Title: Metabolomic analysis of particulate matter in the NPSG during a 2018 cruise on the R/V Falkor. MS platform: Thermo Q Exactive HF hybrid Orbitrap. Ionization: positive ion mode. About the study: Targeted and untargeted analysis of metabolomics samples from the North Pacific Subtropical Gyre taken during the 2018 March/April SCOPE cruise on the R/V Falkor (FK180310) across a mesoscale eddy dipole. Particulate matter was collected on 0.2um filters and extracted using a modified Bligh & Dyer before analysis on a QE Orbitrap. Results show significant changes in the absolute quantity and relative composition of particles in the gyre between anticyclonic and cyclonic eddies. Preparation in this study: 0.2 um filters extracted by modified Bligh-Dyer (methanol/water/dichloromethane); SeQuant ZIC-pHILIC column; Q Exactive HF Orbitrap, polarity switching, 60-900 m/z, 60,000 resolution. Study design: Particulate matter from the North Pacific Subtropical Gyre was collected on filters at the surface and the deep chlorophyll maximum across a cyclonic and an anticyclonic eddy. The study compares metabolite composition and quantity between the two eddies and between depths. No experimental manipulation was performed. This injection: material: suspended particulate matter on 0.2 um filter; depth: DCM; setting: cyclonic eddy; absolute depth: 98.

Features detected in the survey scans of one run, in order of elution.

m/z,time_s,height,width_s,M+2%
173.100,182,5.7e4,9,-
167.118,182,5.0e4,13,-
106.066,184,5.9e4,39,-
97.102,184,5.0e4,15,-
270.134,185,1.6e5,31,-
150.091,185,1.2e5,299,-
147.984,185,6.4e4,21,-
253.105,185,5.9e4,50,-
230.175,185,5.8e4,15,-
317.160,185,5.5e4,60,-
137.107,185,5.4e4,5,-
454.265,185,5.1e4,8,-
131.070,186,1.5e5,302,-
249.154,186,7.7e4,17,-
466.265,186,5.8e4,66,-
309.169,186,4.7e4,11,-
84.056,186,4.2e4,6,-
116.071,187,1.7e5,30,-
231.116,187,6.8e4,47,-
214.108,187,6.3e4,85,-
256.155,187,6.1e4,25,-
265.143,187,5.7e4,23,-
494.296,187,5.3e4,14,-
126.092,187,5.0e4,15,-
111.067,187,4.9e4,17,-
379.216,187,4.8e4,9,-
113.071,188,6.0e4,32,-
248.186,188,5.4e4,42,-
93.045,189,7.5e4,23,-
172.116,189,5.5e4,31,-
279.158,189,5.4e4,9,-
125.079,190,9.4e4,17,-
268.155,190,5.8e4,20,-
142.086,190,5.3e4,27,-
64.017,190,5.3e4,12,-
85.077,191,5.3e4,6,-
240.142,191,5.2e4,21,-
124.044,191,5.1e4,18,-
143.082,192,5.4e4,6,-
343.174,193,9.6e4,292,-
212.136,193,5.2e4,19,-
110.105,193,5.2e4,13,-
170.100,193,5.1e4,15,-
128.107,193,5.0e4,7,-
172.091,194,1.6e5,14,-
154.080,194,1.3e5,17,-
454.265,194,6.8e4,16,-
206.067,194,5.7e4,9,-
383.153,195,2.4e5,19,-
405.135,195,6.2e4,13,-
83.086,195,6.2e4,53,-
330.228,195,6.1e4,23,-
188.092,195,5.1e4,17,-
406.207,195,4.8e4,11,-
243.207,196,5.0e4,9,-
247.167,197,6.0e4,41,-
387.200,197,5.4e4,8,-
214.065,198,2.9e5,23,-
112.051,198,1.7e5,45,-
273.095,198,1.0e5,46,-
335.979,198,4.8e4,15,-
161.005,199,6.9e4,9,-
167.154,200,5.4e4,36,-
194.067,201,1.5e5,16,-
218.103,201,5.9e4,20,-
362.181,202,8.1e4,51,-
205.122,202,5.8e4,26,-
306.228,202,5.5e4,11,-
274.129,202,5.4e4,8,-
239.089,202,5.3e4,13,-
196.091,202,1.2e5,17,-
281.175,202,5.7e4,20,-
351.221,202,5.1e4,15,-
122.071,203,6.4e4,59,-
230.175,203,5.7e4,9,-
259.154,203,5.6e4,20,-
193.086,203,5.3e4,12,-
218.073,203,5.0e4,6,-
150.085,204,1.6e5,17,-
315.301,204,6.6e4,71,-
173.117,204,6.1e4,16,-
339.180,204,5.7e4,9,-
374.254,204,5.5e4,18,-
393.232,204,4.8e4,9,-
354.051,204,4.8e4,7,-
391.284,205,2.0e5,5,-
195.081,205,9.1e4,71,-
271.190,205,6.5e4,136,-
359.168,205,6.4e4,18,-
240.142,205,5.1e4,14,-
164.101,206,1.1e5,20,-
223.144,206,7.5e4,55,-
268.155,206,6.6e4,57,-
462.270,206,6.0e4,24,-
385.184,206,5.8e4,79,-
251.985,206,5.7e4,32,-
295.153,206,5.3e4,26,-
167.143,207,8.0e4,277,-
406.280,207,4.7e4,9,-
244.191,208,5.9e4,26,-
379.216,208,4.9e4,16,-
170.081,209,6.7e4,24,-
85.029,209,6.4e4,25,-
184.097,209,5.2e4,16,-
97.102,209,5.0e4,20,-
494.296,210,5.7e4,25,-
212.136,210,5.6e4,20,-
232.191,210,5.5e4,16,-
128.107,210,5.4e4,30,-
71.050,211,5.7e4,153,-
181.109,213,6.2e4,16,-
167.118,213,5.5e4,17,-
310.311,213,5.4e4,6,-
173.117,214,5.6e4,16,-
117.103,214,4.7e4,14,-
269.101,215,9.0e4,29,-
126.092,215,5.8e4,28,-
406.207,215,5.3e4,15,-
385.221,215,5.0e4,6,-
158.081,215,4.8e4,14,-
339.180,215,4.6e4,7,-
64.017,215,4.6e4,6,-
306.228,215,4.5e4,6,-
238.108,216,6.9e4,14,-
71.050,218,5.5e4,8,-
221.154,222,6.3e4,25,-
139.086,223,7.0e4,119,-
240.142,224,5.7e4,14,-
115.087,224,8.3e4,22,-
172.116,224,6.7e4,46,-
359.206,224,5.7e4,15,-
295.190,225,8.5e4,177,-
394.208,225,7.3e4,48,-
420.223,225,6.7e4,25,-
231.116,225,6.6e4,30,-
243.159,225,6.3e4,74,-
359.168,225,6.2e4,15,-
137.107,225,6.2e4,27,-
258.170,225,6.1e4,6,-
197.154,226,1.2e5,252,-
161.133,226,7.0e4,7,-
329.196,226,7.0e4,113,-
307.195,226,6.4e4,116,-
288.217,226,5.8e4,8,-
285.170,227,1.7e5,298,-
141.114,227,1.5e5,16,-
176.035,227,1.4e5,12,-
241.107,227,1.2e5,434,-
284.197,227,8.0e4,102,-
358.222,227,6.6e4,75,-
265.143,227,6.5e4,52,-
281.175,227,6.5e4,21,-
241.004,227,6.3e4,33,-
235.132,227,5.7e4,27,-
253.106,227,5.6e4,5,-
90.056,227,5.4e4,37,-
382.207,227,5.1e4,7,-
248.186,227,5.0e4,22,-
433.094,228,2.5e5,14,-
339.345,228,2.3e5,246,-
225.112,228,2.1e5,478,-
386.042,228,1.7e5,15,-
291.102,228,1.7e5,10,-
449.090,228,1.7e5,13,-
213.149,228,1.6e5,304,-
525.086,228,1.3e5,10,-
283.283,228,9.4e4,198,-
218.103,228,7.4e4,33,-
273.170,228,7.3e4,206,-
236.149,228,7.0e4,13,-
244.191,228,6.1e4,18,-
454.265,228,5.9e4,22,-
107.050,228,5.6e4,11,-
158.027,228,5.4e4,7,-
120.033,229,1.9e5,14,-
237.149,229,1.5e5,393,-
121.030,229,1.1e5,15,-
343.212,229,7.8e4,52,-
230.175,229,6.8e4,7,-
336.326,229,6.4e4,28,-
173.081,229,6.3e4,92,-
119.035,229,6.3e4,6,-
188.092,229,6.3e4,85,-
278.212,229,6.2e4,9,-
321.211,229,6.1e4,37,-
149.060,229,6.0e4,60,-
232.191,229,5.8e4,10,-
345.191,229,5.6e4,29,-
87.056,229,5.6e4,26,-
193.086,229,5.1e4,5,-
135.117,230,1.3e5,269,-
98.069,230,1.1e5,335,-
101.080,230,7.4e4,294,-
199.112,230,6.1e4,5,-
332.243,230,5.1e4,15,-
161.096,231,1.1e5,277,-
202.108,231,9.9e4,100,-
448.291,231,6.8e4,25,-
494.296,231,6.2e4,12,-
205.122,231,5.1e4,7,-
96.045,232,1.8e5,15,-
310.186,232,9.9e4,332,-
476.286,232,6.3e4,5,-
309.170,232,5.6e4,12,-
101.108,232,5.2e4,8,-
106.066,233,5.5e4,16,-
103.956,233,9.4e4,121,-
379.216,233,5.3e4,15,-
243.207,233,5.3e4,5,-
258.170,234,6.5e4,42,-
127.112,236,7.1e4,148,-
184.097,236,6.4e4,26,-
183.113,236,6.4e4,161,-
284.149,236,5.7e4,11,-
345.191,236,5.4e4,16,-
418.280,236,5.3e4,7,-
330.228,236,5.1e4,7,-
235.913,237,2.9e5,43,-
129.066,237,5.7e4,16,-
119.069,238,6.1e4,79,-
139.086,238,5.3e4,11,-
220.118,239,9.4e4,72,-
222.149,239,6.5e4,176,-
273.095,239,6.5e4,25,-
478.301,239,5.7e4,49,-
288.217,239,5.7e4,16,-
359.206,239,5.2e4,7,-
353.236,239,4.4e4,7,-
221.117,240,7.7e4,279,-
289.165,240,7.2e4,115,-
198.080,240,6.3e4,9,-
385.184,240,6.2e4,38,-
394.208,240,5.7e4,12,-
357.152,240,5.7e4,19,-
476.286,241,5.5e4,12,-
310.311,241,5.3e4,12,-
387.200,241,5.1e4,5,-
106.066,242,5.8e4,5,-
113.071,242,5.0e4,5,-
180.096,243,1.1e5,18,-
200.049,243,8.4e4,19,-
382.207,243,4.9e4,9,-
182.081,243,4.8e4,11,-
196.083,244,1.8e5,18,-
410.275,244,5.8e4,4,-
385.221,244,5.6e4,13,-
281.175,244,5.5e4,7,-
253.105,244,5.2e4,12,-
101.108,244,4.6e4,7,-
369.189,245,5.9e4,26,-
117.103,245,5.1e4,13,-
313.126,245,6.6e4,43,-
224.096,245,6.4e4,11,-
248.186,245,5.0e4,12,-
133.084,247,1.4e5,15,-
182.109,247,1.0e5,17,-
244.191,247,5.9e4,19,-
362.181,247,4.9e4,12,-
134.090,247,2.1e5,17,-
135.097,247,1.4e5,21,-
336.165,247,5.8e4,7,-
140.079,247,5.7e4,58,-
295.153,247,5.5e4,19,-
236.149,247,5.4e4,7,-
278.211,247,5.2e4,9,-
251.985,248,5.4e4,5,-
173.117,249,7.1e4,62,-
137.133,249,6.3e4,24,-
237.911,249,4.9e4,9,-
84.056,250,4.5e4,9,-
99.081,251,2.2e5,335,-
317.160,251,7.0e4,123,-
374.254,251,6.6e4,22,-
157.122,251,5.3e4,7,-
221.154,251,4.5e4,8,-
83.086,252,5.3e4,22,-
87.092,253,2.9e5,4,-
275.075,253,1.2e5,23,-
101.071,253,9.6e4,23,-
90.092,253,6.6e4,59,-
87.056,253,5.9e4,18,-
137.107,253,5.6e4,9,-
167.118,253,5.5e4,33,-
139.086,253,5.5e4,29,-
100.040,253,5.2e4,16,-
168.088,254,8.8e4,17,-
83.050,254,8.5e4,291,-
144.065,254,6.0e4,11,-
93.041,255,6.3e4,103,-
107.050,255,5.8e4,27,-
89.108,256,6.3e4,59,-
71.050,256,5.4e4,16,-
166.073,257,1.2e5,36,-
126.092,257,5.0e4,5,-
169.134,257,1.3e5,475,-
494.296,257,6.2e4,28,-
172.116,257,6.0e4,27,-
343.212,257,4.9e4,5,-
393.232,257,4.6e4,6,-
94.066,259,2.4e5,22,-
158.118,259,1.9e5,32,-
103.055,259,1.2e5,20,-
140.059,259,1.0e5,12,-
140.079,259,5.8e4,21,-
367.094,259,4.8e4,5,-
345.191,259,4.7e4,11,-
116.119,259,4.5e4,5,-
359.168,259,4.5e4,12,-
195.027,260,9.8e4,15,-
162.076,260,7.2e4,37,-
410.275,260,5.6e4,18,-
387.200,260,5.4e4,10,-
95.044,260,5.3e4,5,-
140.107,260,4.8e4,19,-
448.291,261,6.3e4,18,-
85.029,261,5.2e4,12,-
478.301,262,5.7e4,12,-
365.237,262,5.3e4,26,-
128.131,263,1.5e5,18,-
281.174,263,5.3e4,20,-
174.137,265,2.2e5,19,-
176.035,265,1.7e5,13,-
215.106,265,1.0e5,12,-
199.112,265,9.7e4,10,-
179.143,265,9.3e4,328,-
141.055,265,7.5e4,264,-
321.211,265,6.3e4,12,-
339.180,265,6.2e4,7,-
309.169,265,5.6e4,15,-
310.311,265,5.4e4,15,-
240.142,266,6.7e4,37,-
177.133,266,6.5e4,13,-
232.191,266,5.8e4,31,-
284.149,267,5.1e4,13,-
221.154,267,5.0e4,6,-
167.118,267,4.6e4,8,-
174.022,269,2.4e5,15,-
239.089,269,5.7e4,15,-
127.087,271,2.1e5,20,-
113.071,271,1.5e5,5,-
146.093,271,1.3e5,16,-
101.108,271,1.1e5,80,-
84.056,271,8.7e4,8,-
167.093,271,8.1e4,27,-
122.071,271,7.8e4,81,-
152.082,271,7.4e4,171,-
367.094,271,6.6e4,13,-
71.050,272,5.8e4,31,-
205.123,272,5.4e4,26,-
466.265,273,6.5e4,18,-
295.153,273,6.1e4,34,-
192.123,274,2.4e5,22,-
90.056,274,5.8e4,8,-
140.143,274,5.3e4,20,-
371.206,274,4.8e4,12,-
307.195,275,6.0e4,36,-
259.154,275,5.8e4,55,-
88.040,275,4.8e4,12,-
406.208,275,4.6e4,5,-
218.102,276,5.9e4,35,-
83.086,276,5.6e4,20,-
332.243,276,5.4e4,6,-
393.232,276,4.9e4,10,-
115.123,277,5.6e4,16,-
385.184,277,5.2e4,10,-
161.133,278,6.3e4,71,-
268.155,279,6.1e4,39,-
184.097,279,5.7e4,61,-
230.175,279,5.3e4,12,-
107.967,279,7.3e4,10,-
193.086,279,5.2e4,15,-
123.117,280,2.8e5,304,-
238.108,280,1.3e5,24,-
336.326,280,6.9e4,36,-
310.310,280,6.2e4,16,-
110.069,280,5.8e4,5,-
140.107,280,4.5e4,4,-
236.149,281,4.8e4,22,-
343.212,282,6.1e4,17,-
313.045,282,5.7e4,13,-
253.105,282,5.3e4,34,-
195.102,283,1.8e5,333,-
212.140,283,1.0e5,18,-
224.128,283,9.3e4,297,-
251.985,283,5.8e4,48,-
113.071,283,5.3e4,9,-
420.223,283,5.2e4,30,-
258.170,283,5.0e4,18,-
345.191,283,4.7e4,7,-
215.164,284,1.4e5,281,-
185.154,284,7.1e4,291,-
173.081,284,6.6e4,60,-
223.097,284,6.2e4,37,-
142.086,284,5.9e4,43,-
466.265,284,5.4e4,16,-
406.208,284,5.3e4,8,-
110.105,284,5.2e4,25,-
137.133,284,5.2e4,23,-
84.045,284,4.8e4,6,-
339.180,285,6.1e4,21,-
